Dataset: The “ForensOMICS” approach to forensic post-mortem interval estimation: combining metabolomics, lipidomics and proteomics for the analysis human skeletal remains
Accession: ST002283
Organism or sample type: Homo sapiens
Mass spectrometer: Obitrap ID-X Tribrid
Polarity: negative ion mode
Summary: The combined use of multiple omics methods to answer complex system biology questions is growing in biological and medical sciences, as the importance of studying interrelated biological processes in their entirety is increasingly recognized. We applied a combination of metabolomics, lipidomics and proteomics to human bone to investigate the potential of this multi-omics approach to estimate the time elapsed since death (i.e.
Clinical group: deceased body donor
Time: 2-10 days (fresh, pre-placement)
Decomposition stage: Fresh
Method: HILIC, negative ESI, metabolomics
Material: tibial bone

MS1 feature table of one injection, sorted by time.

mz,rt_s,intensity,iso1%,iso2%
681.4923,206,2.1e5,-,-
509.3830,206,1.8e5,-,-
845.6100,206,1.7e5,64,-
696.5112,206,1.5e5,-,-
517.3883,206,1.2e5,46,-
959.7362,206,9.4e4,-,-
483.3262,206,8.4e4,-,-
853.6011,206,8.3e4,-,-
691.4505,206,8.0e4,-,-
849.4915,206,7.4e4,32,-
370.2422,206,7.3e4,-,-
545.3597,206,6.7e4,-,-
716.4567,206,5.5e4,-,-
559.3019,206,5.4e4,-,-
1038.7116,206,4.9e4,-,-
438.2873,206,4.9e4,-,-
561.2993,206,4.6e4,-,-
362.2816,206,2.6e5,-,-
717.4688,206,2.2e5,-,-
427.3522,206,1.1e5,34,-
499.3542,206,8.5e4,50,-
659.4664,206,5.8e4,-,-
567.4611,206,5.7e4,-,-
572.3786,206,5.0e4,-,-
718.4723,207,1.7e5,-,-
531.3441,207,1.6e5,36,38
558.3624,207,1.4e5,30,-
746.5035,207,1.0e5,33,-
613.4298,207,9.6e4,48,-
364.2785,207,8.7e4,-,-
779.4922,207,7.0e4,49,-
698.4475,207,6.8e4,-,-
715.4539,207,6.2e4,-,-
606.3218,207,5.9e4,-,-
697.4460,207,5.8e4,-,-
684.4243,207,5.0e4,-,-
1020.7016,207,4.4e4,-,-
372.3102,208,2.6e5,23,-
389.3006,208,5.7e4,-,-
496.2898,208,4.7e4,-,-
801.4787,208,4.5e4,-,-
744.4881,208,2.1e5,46,-
779.5648,208,2.0e5,52,-
564.3885,208,2.0e5,39,-
496.3706,208,1.1e5,-,-
772.4834,208,9.9e4,-,-
593.3648,208,9.5e4,-,-
682.4957,208,8.2e4,-,-
1147.8748,208,5.9e4,-,-
960.7387,208,5.9e4,-,-
1065.8113,208,4.6e4,-,-
752.5302,209,1.2e5,-,-
541.3358,209,6.2e4,-,-
799.4642,209,6.6e4,-,-
841.4737,209,5.5e4,-,-
825.4803,211,1.5e5,61,-
397.2730,211,4.8e4,-,-
387.0956,211,4.5e4,-,-
803.5653,211,1.1e5,-,-
587.4320,211,9.7e4,42,-
746.1662,211,5.3e4,69,-
805.5807,212,2.3e5,-,-
875.6221,212,1.9e5,57,-
829.6011,212,1.6e5,47,-
524.3701,212,1.1e5,-,-
597.4348,212,8.0e4,-,-
835.5513,212,5.8e4,-,-
719.1470,213,5.3e4,-,-
615.4241,213,1.6e5,44,-
453.3680,213,1.2e5,31,-
860.6304,214,1.9e5,-,-
655.3513,214,6.9e4,58,-
721.5236,215,2.4e5,48,-
748.5425,215,1.0e5,-,-
466.2432,215,9.8e4,34,-
834.5462,215,7.4e4,-,-
656.4361,215,4.6e4,-,-
792.5689,215,2.0e5,-,-
495.2197,216,1.3e5,28,-
444.2224,216,7.0e4,-,-
763.4618,216,6.5e4,-,-
747.5389,216,2.2e5,-,-
818.5515,216,1.7e5,50,-
877.6373,216,1.1e5,60,-
639.4456,216,7.6e4,-,-
579.4013,216,5.7e4,-,-
776.5738,217,1.5e5,-,-
589.4302,217,1.3e5,44,-
855.6165,217,1.2e5,60,-
571.4347,217,9.1e4,-,-
827.5860,217,6.5e4,-,-
596.4875,217,5.1e4,42,-
809.6117,218,2.2e5,47,-
642.4645,218,5.8e4,-,-
913.5810,218,1.4e5,53,-
606.4200,218,7.6e4,-,-
861.5676,218,6.2e4,-,-
658.4526,219,6.9e4,-,-
632.4358,220,9.0e4,-,-
668.4803,220,1.9e5,-,-
605.4168,220,7.7e4,-,-
623.4505,220,4.6e4,-,-
978.5910,221,9.1e4,77,34
816.5375,222,1.3e5,45,-
615.4456,222,2.1e5,39,-
951.5722,222,2.1e5,57,46
915.5954,222,1.6e5,62,26
853.6373,222,1.5e5,52,-
862.5766,222,1.1e5,-,-
523.3622,222,6.4e4,-,-
773.5544,223,1.3e5,56,-
657.4482,223,1.0e5,-,-
887.5850,223,6.0e4,57,-
822.6151,225,2.1e5,-,-
577.4452,225,2.0e5,37,-
684.4674,225,1.7e5,-,-
879.6532,225,1.6e5,58,16
992.7078,225,5.7e4,-,-
781.4532,226,6.4e4,-,-
745.5253,226,5.3e4,-,-
682.4516,226,1.2e5,-,-
539.3570,226,5.0e4,-,-
665.4613,227,1.4e5,-,-
655.4330,227,5.4e4,-,-
999.7309,229,2.5e5,65,21
801.5854,229,9.8e4,-,-
1016.7217,229,9.4e4,-,-
991.7037,229,8.6e4,-,-
666.4646,229,7.1e4,-,-
599.4491,229,6.4e4,48,-
701.5185,229,6.3e4,50,-
779.4381,229,6.0e4,62,-
799.5683,229,5.0e4,-,-
451.3410,230,2.6e5,30,-
505.3305,230,1.9e5,-,-
455.2483,230,9.2e4,25,-
807.4693,230,5.8e4,57,-
694.4957,231,1.2e5,-,-
459.3250,231,7.6e4,-,-
494.3735,231,2.3e5,-,-
753.5491,231,1.4e5,-,-
997.7140,231,1.2e5,-,-
454.3883,231,7.9e4,-,-
506.3339,231,7.6e4,-,-
1042.7399,231,6.0e4,50,-
717.5050,231,5.4e4,-,-
727.5345,232,1.9e5,-,-
368.0814,233,2.6e5,-,-
1026.7505,233,1.7e5,37,-
805.4541,233,8.3e4,55,-
719.5079,233,7.3e4,56,-
1041.7370,233,5.0e4,-,-
823.6257,234,2.2e5,46,26
867.6169,234,1.8e5,-,-
841.6012,234,1.6e5,54,-
691.4771,234,1.6e5,47,-
708.4674,234,1.5e5,32,-
1015.7176,234,1.2e5,-,-
1023.7305,234,1.2e5,64,-
820.5653,234,9.4e4,-,-
1014.7086,234,8.6e4,-,-
802.5889,234,6.7e4,-,-
947.6795,234,6.6e4,71,-
744.5256,234,6.5e4,-,-
659.4637,234,6.5e4,-,-
1039.7242,234,6.4e4,88,-
949.6939,234,5.9e4,-,-
1017.7222,234,5.6e4,64,-
987.6833,234,5.0e4,58,-
883.6099,234,8.3e4,-,-
728.5377,234,8.0e4,-,-
1013.7054,234,7.7e4,-,-
884.6117,234,7.6e4,41,-
998.7180,234,6.6e4,-,-
754.5522,234,6.0e4,-,-
681.4493,234,4.9e4,-,-
709.5241,235,1.6e5,40,-
573.4141,235,1.2e5,36,-
839.5847,235,9.5e4,-,-
759.5384,235,6.6e4,-,-
446.2340,235,5.4e4,-,-
469.2588,236,2.6e5,27,70
452.2685,236,1.8e5,24,58
836.6304,236,1.6e5,-,-
566.2457,236,1.3e5,42,66
442.2398,236,1.2e5,29,98
858.5976,236,8.8e4,-,-
973.6947,236,5.9e4,-,-
882.5955,236,4.5e4,-,-
383.3512,236,8.8e4,-,-
369.0837,236,5.6e4,-,-
856.5783,237,6.0e4,-,-
571.4347,237,1.3e5,42,-
849.6419,238,1.7e5,41,-
816.5376,238,1.2e5,66,-
868.6205,238,8.8e4,49,-
840.5872,238,5.3e4,-,-
842.5569,238,4.4e4,70,-
809.4851,240,7.0e4,53,-
861.6424,241,2.2e5,-,-
865.6000,241,8.2e4,-,-
737.5547,243,1.9e5,50,-
423.3097,243,1.8e5,35,28
862.6461,243,1.2e5,27,-
698.5265,243,9.2e4,30,-
1167.6963,243,8.7e4,63,28
671.5065,244,1.1e5,42,-
797.6109,244,8.0e4,-,-
855.5772,244,5.6e4,-,-
767.5652,245,2.1e5,46,-
495.3018,245,5.3e4,41,50
764.5743,246,1.7e5,-,-
697.5228,246,1.6e5,-,-
794.5067,246,7.9e4,-,-
542.5134,247,9.0e4,40,-
709.4867,248,1.3e5,-,-
980.7082,248,7.4e4,-,-
823.4640,248,5.4e4,-,-
975.7098,248,5.1e4,-,-
750.5580,251,2.0e5,-,-
715.5339,251,2.3e5,38,11
599.4503,251,6.7e4,-,-
523.3620,251,4.5e4,-,-
723.5391,252,2.0e5,53,16
797.6111,252,8.3e4,60,-
691.5007,252,1.4e5,46,-
776.5736,253,1.8e5,-,-
979.7039,253,1.0e5,-,-
790.5890,253,7.0e4,-,-
411.2188,253,6.9e4,30,-
741.5495,253,6.9e4,-,-
793.1650,253,5.4e4,74,-
820.5657,254,1.4e5,57,23
726.4777,254,1.1e5,45,-
820.1840,254,7.5e4,69,62
732.5245,254,5.9e4,-,-
795.1633,255,5.3e4,52,38
495.3668,255,6.9e4,-,-
641.4609,256,1.6e5,58,-
789.5855,256,1.4e5,-,-
625.4661,256,2.2e5,49,11
619.3073,257,5.2e4,42,-
978.6917,257,4.8e4,-,-
818.5520,259,8.1e4,-,-
658.4513,259,5.9e4,-,-
717.5166,259,1.4e5,43,-
623.4506,259,6.5e4,46,-
735.5392,261,1.7e5,51,-
445.2584,261,1.3e5,-,-
412.1210,261,6.1e4,-,-
657.4483,264,9.2e4,-,-
753.5484,264,5.6e4,-,-
819.5967,264,2.3e5,-,-
507.3671,265,1.5e5,31,-
459.3250,266,1.0e5,40,-
1004.7067,266,4.9e4,-,-
761.5547,266,2.4e5,46,-
684.4671,266,1.9e5,-,-
668.4785,266,1.7e5,-,-
781.4537,266,6.6e4,51,-
783.4678,266,4.6e4,-,-
670.4958,267,1.8e5,-,-
730.3278,267,6.0e4,-,-
820.6001,268,1.1e5,-,-
871.5900,268,4.8e4,-,-
846.5811,270,1.1e5,-,-
659.4632,271,8.9e4,-,-
725.5184,271,5.0e4,-,-
730.5526,272,5.9e4,29,-
649.4665,273,7.1e4,-,-
751.5335,274,4.4e4,75,-
801.5858,275,2.7e5,62,-
685.4774,275,2.1e5,-,-
686.4822,275,2.1e5,49,-
787.5703,275,1.3e5,52,-
729.5500,275,1.1e5,-,-
809.4834,275,9.5e4,-,-
1153.7172,275,7.5e4,62,-
772.5567,275,7.2e4,-,-
745.5377,275,7.2e4,-,-
746.5405,276,6.1e4,-,-
847.6279,276,4.9e4,-,-
845.5725,276,8.3e4,-,-
765.5857,277,2.6e5,46,11
593.4038,277,1.7e5,42,-
844.5682,277,6.6e4,-,-
495.3016,278,5.8e4,38,44
810.4871,278,5.4e4,47,-
522.3206,279,2.0e5,36,8
544.3411,279,6.0e4,46,-
724.5428,279,5.8e4,-,-
573.3176,279,4.9e4,-,-
459.3246,279,4.4e4,48,-
677.4974,281,1.9e5,46,-
723.5394,281,1.2e5,-,-
807.4695,281,9.3e4,-,-
771.5156,281,4.6e4,-,-
710.4827,281,2.2e5,43,-
781.5798,281,1.0e5,56,-
683.4638,282,1.2e5,-,-
808.4721,282,5.6e4,-,-
755.5653,283,2.4e5,55,-
636.4585,283,6.2e4,48,-
750.5580,284,1.0e5,-,-
705.5163,284,1.0e5,53,-
781.6087,286,1.3e5,18,-
761.5538,287,2.7e5,48,-
614.3996,287,9.0e4,34,-
711.3872,287,5.7e4,51,-
808.5989,287,5.4e4,-,-
461.3045,287,4.7e4,-,-
587.3809,287,4.6e4,-,-
521.4016,288,2.2e5,38,-
597.4098,288,1.4e5,34,-
779.5605,288,8.1e4,-,-
1165.7168,288,4.4e4,71,-
611.4503,290,1.3e5,40,-
780.5651,290,5.6e4,-,-
807.6240,291,1.9e5,-,-
871.6510,291,5.9e4,-,-
666.4567,291,7.3e4,-,-
725.5543,291,7.0e4,42,-
461.3618,294,1.9e5,32,-
649.4663,294,5.9e4,51,-
808.6279,294,4.4e4,-,-
766.5890,295,1.6e5,-,-
508.3477,296,2.1e5,-,-
505.3305,296,1.1e5,38,-
738.5586,296,1.1e5,27,-
851.5840,296,4.5e4,-,-
737.5551,298,2.4e5,-,-
805.5825,298,6.5e4,47,-
863.5827,298,5.9e4,79,-
937.6943,299,8.0e4,-,-
633.4480,299,4.7e4,-,-
773.3762,300,6.0e4,-,-
767.5931,300,5.3e4,-,-
643.4752,301,2.4e5,-,-
813.5857,301,8.7e4,73,-
844.5689,301,6.7e4,-,-
889.5996,301,4.5e4,56,-
764.5726,301,2.2e5,-,-
893.6320,301,7.1e4,59,-
609.4502,302,2.4e5,45,-
660.4671,302,8.8e4,-,-
831.6331,302,6.7e4,-,-
642.4850,303,1.2e5,-,-
673.5233,303,5.5e4,36,-
1011.6911,303,4.5e4,-,-
749.5550,304,2.4e5,-,-
644.4754,304,1.2e5,-,-
523.3622,304,9.3e4,43,-
716.5237,304,5.9e4,46,-
869.6336,304,5.1e4,-,-
807.5929,304,4.4e4,-,-
659.4639,306,1.0e5,-,-
637.4664,306,9.0e4,-,-
848.5921,306,7.8e4,-,-
1022.7160,306,7.1e4,-,-
845.5729,306,6.4e4,-,-
458.4197,307,8.3e4,38,-
919.6484,307,7.1e4,-,-
847.5885,308,1.5e5,-,-
820.5676,308,1.2e5,-,-
915.5760,308,5.6e4,55,-
625.4665,309,9.7e4,-,-
776.5739,309,1.3e5,-,-
920.6518,310,4.5e4,-,-
699.5389,310,8.7e4,-,-
894.2030,310,6.8e4,-,-
821.5725,310,6.8e4,-,-
889.6620,310,6.0e4,48,-
895.2033,311,6.3e4,82,48
868.6159,311,5.1e4,-,-
867.1841,312,6.3e4,75,87
585.4505,312,5.9e4,49,-
842.5978,312,5.8e4,46,-
874.6081,312,8.7e4,-,-
841.5959,312,6.2e4,-,-
941.5908,313,6.5e4,56,-
665.4973,313,1.0e5,50,-
663.4824,313,8.7e4,41,-
1007.7352,314,2.1e5,64,-
873.6047,314,1.7e5,-,-
757.5600,314,1.2e5,43,-
751.5700,315,2.7e5,48,18
1005.7201,315,1.9e5,58,-
772.3747,315,9.6e4,-,-
993.6811,315,6.6e4,-,-
517.2979,315,5.2e4,-,-
617.4531,315,4.7e4,-,-
627.4820,315,1.9e5,41,-
645.4684,315,5.2e4,-,-
878.5837,315,4.9e4,-,-
459.3251,317,1.7e5,31,-
759.5742,317,4.8e4,-,-
505.3306,317,1.2e5,41,-
495.3019,318,4.7e4,37,49
416.2820,318,1.5e5,-,-
642.4568,318,4.9e4,-,-
